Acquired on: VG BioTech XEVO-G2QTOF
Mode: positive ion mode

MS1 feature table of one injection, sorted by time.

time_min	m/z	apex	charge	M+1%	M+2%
2.69	183.066	3.8e2	-	-	-
2.69	224.133	3.2e2	-	-	-
2.69	1116.207	2.5e2	-	-	-
2.69	357.114	2.4e2	-	-	-
2.69	1416.386	1.8e2	-	-	-
2.69	178.131	1.8e2	-	-	-
2.71	353.086	4.2e2	-	-	-
2.71	345.639	2.9e2	-	-	-
2.71	1063.286	2.4e2	-	-	-
2.71	354.095	2.1e2	-	-	-
2.71	113.964	1.3e2	-	-	-
2.71	619.247	1.2e2	-	-	-
2.71	167.107	1.2e2	-	-	-
2.72	128.953	3.2e2	-	-	-
2.72	723.184	2.9e2	-	-	-
2.72	442.170	2.1e2	-	-	-
2.72	165.089	1.6e2	-	-	-
2.72	186.952	1.5e2	-	-	-
2.72	500.139	1.5e2	-	-	-
2.72	1470.290	1.1e2	-	-	-
2.73	727.201	3.7e2	-	-	-
2.73	113.059	2.4e2	-	-	-
2.73	340.160	2.3e2	-	-	-
2.73	551.135	1.7e2	-	-	-
2.73	202.948	1.6e2	-	-	-
2.77	808.101	3.9e2	-	-	-
2.77	1090.246	3.8e2	2	84	-
2.77	735.653	3.5e2	-	-	-
2.77	716.105	2.5e2	-	-	-
2.77	660.161	2.0e2	-	-	-
2.77	734.649	2.0e2	2	99	-
2.77	754.256	1.9e2	-	-	-
2.77	369.121	1.4e2	-	-	-
2.77	745.149	1.3e2	-	-	-
2.78	182.986	2.2e2	-	-	-
2.78	731.173	2.2e2	-	-	-
2.78	712.212	2.1e2	-	-	-
2.78	1468.289	1.6e2	-	-	-
2.78	725.214	1.5e2	-	-	-
2.78	801.130	1.4e2	-	-	-
